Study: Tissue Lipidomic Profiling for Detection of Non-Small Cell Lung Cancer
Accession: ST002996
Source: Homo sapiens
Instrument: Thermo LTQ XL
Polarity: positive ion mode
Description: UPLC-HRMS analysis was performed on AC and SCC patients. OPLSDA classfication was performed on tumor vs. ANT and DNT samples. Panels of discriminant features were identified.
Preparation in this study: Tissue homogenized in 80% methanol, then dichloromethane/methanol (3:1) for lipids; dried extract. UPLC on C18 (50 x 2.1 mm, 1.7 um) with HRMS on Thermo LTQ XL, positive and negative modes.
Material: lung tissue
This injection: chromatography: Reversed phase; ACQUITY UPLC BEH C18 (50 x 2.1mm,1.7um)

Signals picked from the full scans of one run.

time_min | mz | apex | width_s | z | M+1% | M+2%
12.21 | 209.0808 | 3.8e5 | 8 | - | - | -
12.21 | 286.3103 | 3.8e5 | 46 | - | - | -
12.21 | 123.0847 | 3.8e5 | 14 | - | - | -
12.23 | 803.6650 | 2.4e6 | 27 | - | - | -
12.23 | 415.2112 | 9.3e5 | 111 | - | - | -
12.23 | 777.6473 | 6.6e5 | 18 | - | - | -
12.23 | 148.0868 | 6.0e5 | 55 | - | - | -
12.23 | 362.3262 | 5.9e5 | 119 | - | - | -
12.23 | 814.5559 | 4.9e5 | 12 | - | - | -
12.23 | 144.1746 | 4.4e5 | 64 | - | - | -
12.23 | 723.5324 | 4.3e5 | 18 | - | - | -
12.23 | 130.0863 | 4.1e5 | 27 | - | - | -
12.23 | 269.2263 | 4.1e5 | 15 | - | - | -
12.23 | 569.5690 | 3.7e5 | 18 | - | - | -
12.23 | 518.4934 | 3.6e5 | 23 | - | - | -
12.25 | 339.3734 | 4.9e5 | 49 | - | - | -
12.25 | 799.6037 | 4.6e5 | 15 | - | - | -
12.25 | 205.0859 | 3.9e5 | 23 | - | - | -
12.27 | 428.3370 | 5.9e5 | 35 | - | - | -
12.27 | 170.1175 | 4.5e5 | 106 | - | - | -
12.27 | 293.2110 | 4.3e5 | 27 | - | - | -
12.27 | 263.2369 | 4.2e5 | 8 | - | - | -
12.27 | 401.3410 | 4.1e5 | 11 | - | - | -
12.29 | 688.5868 | 3.7e6 | 23 | 1 | 52 | 16
12.29 | 274.2738 | 2.9e6 | 131 | - | - | -
12.29 | 342.3082 | 2.1e6 | 27 | - | - | -
12.29 | 1186.0177 | 9.4e5 | 27 | - | - | -
12.29 | 163.0977 | 6.6e5 | 118 | - | - | -
12.29 | 749.5856 | 6.1e5 | 61 | - | - | -
12.29 | 738.5433 | 5.6e5 | 39 | - | - | -
12.29 | 677.5878 | 4.6e5 | 15 | - | - | -
12.29 | 775.6037 | 4.6e5 | 25 | - | - | -
12.29 | 158.1903 | 4.2e5 | 19 | - | - | -
12.29 | 671.5605 | 3.7e5 | 11 | - | - | -
12.31 | 442.4001 | 4.3e6 | 88 | 1 | 25 | -
12.31 | 693.5420 | 2.0e6 | 35 | - | - | -
12.31 | 726.5395 | 6.4e5 | 28 | - | - | -
12.31 | 340.2929 | 4.8e5 | 32 | - | - | -
12.31 | 144.1383 | 3.6e5 | 16 | - | - | -
12.33 | 577.5186 | 3.8e6 | 25 | 1 | 42 | -
12.33 | 633.4852 | 3.4e6 | 35 | 1 | 52 | -
12.33 | 313.2734 | 1.7e6 | 37 | - | - | -
12.33 | 709.5152 | 7.9e5 | 41 | - | - | -
12.33 | 251.2005 | 4.4e5 | 58 | - | - | -
12.33 | 310.2367 | 3.9e5 | 13 | - | - | -
12.35 | 704.5579 | 5.6e6 | 23 | 1 | 45 | -
12.35 | 318.3001 | 2.0e6 | 130 | - | - | -
12.35 | 807.6072 | 1.2e6 | 25 | - | - | -
12.35 | 748.5420 | 7.3e5 | 41 | - | - | -
12.35 | 902.6989 | 4.9e5 | 19 | - | - | -
12.35 | 219.1742 | 4.7e5 | 56 | - | - | -
12.37 | 444.4239 | 5.4e5 | 73 | - | - | -
12.39 | 134.0713 | 5.6e5 | 99 | - | - | -
12.41 | 1134.7872 | 2.9e6 | 21 | - | - | -
12.41 | 806.6056 | 2.3e6 | 29 | - | - | -
12.41 | 682.6342 | 5.8e5 | 28 | - | - | -
12.41 | 736.6087 | 5.3e5 | 95 | 1 | 66 | -
12.41 | 334.2951 | 4.0e5 | 6 | - | - | -
12.41 | 488.3946 | 3.5e5 | 35 | - | - | -
12.43 | 339.2891 | 1.6e6 | 36 | - | - | -
12.43 | 1136.7944 | 7.1e5 | 21 | - | - | -
12.43 | 796.6677 | 4.9e5 | 40 | - | - | -
12.43 | 457.2769 | 4.8e5 | 29 | - | - | -
12.43 | 736.5413 | 4.7e5 | 60 | - | - | -
12.43 | 204.1231 | 4.6e5 | 19 | - | - | -
12.43 | 123.0918 | 4.5e5 | 9 | - | - | -
12.45 | 136.0215 | 6.1e5 | 171 | - | - | -
12.45 | 286.2375 | 5.5e5 | 140 | - | - | -
12.45 | 898.6649 | 4.7e5 | 23 | - | - | -
12.45 | 191.0702 | 3.6e5 | 14 | - | - | -
12.46 | 162.0760 | 5.1e5 | 76 | - | - | -
12.46 | 648.6273 | 3.5e5 | 9 | - | - | -
12.48 | 144.1019 | 1.8e6 | 130 | - | - | -
12.48 | 552.5716 | 5.7e5 | 22 | - | - | -
12.48 | 704.6169 | 4.5e5 | 20 | - | - | -
12.48 | 1156.7680 | 4.3e5 | 19 | 1 | 71 | -
12.50 | 102.1281 | 2.7e6 | 154 | - | - | -
12.50 | 1135.7910 | 1.6e6 | 22 | - | - | -
12.50 | 319.3036 | 4.6e5 | 41 | - | - | -
12.50 | 804.5795 | 4.2e5 | 14 | - | - | -
12.50 | 834.5971 | 4.1e5 | 8 | - | - | -
12.50 | 462.2976 | 3.7e5 | 15 | - | - | -
12.50 | 710.5920 | 3.6e5 | 18 | - | - | -
12.52 | 152.0706 | 4.2e5 | 33 | - | - | -
12.52 | 216.1594 | 3.6e5 | 51 | - | - | -
12.54 | 144.0808 | 5.5e5 | 57 | - | - | -
12.54 | 493.3487 | 3.6e5 | 41 | - | - | -
12.56 | 118.0865 | 2.2e6 | 138 | - | - | -
12.56 | 828.6903 | 1.0e6 | 21 | - | - | -
12.56 | 480.3084 | 8.3e5 | 22 | - | - | -
12.56 | 290.2687 | 7.9e5 | 115 | - | - | -
12.56 | 266.1725 | 7.6e5 | 57 | - | - | -
12.56 | 722.5277 | 7.4e5 | 41 | - | - | -
12.56 | 749.5450 | 4.8e5 | 19 | - | - | -
12.56 | 799.6039 | 4.1e5 | 22 | - | - | -
12.58 | 826.6656 | 5.0e6 | 34 | 1 | 61 | -
12.58 | 443.4206 | 1.9e6 | 50 | - | - | -
12.58 | 589.5556 | 8.1e5 | 27 | - | - | -
12.58 | 1130.7536 | 4.4e5 | 12 | - | - | -
12.58 | 849.6546 | 3.8e5 | 11 | - | - | -
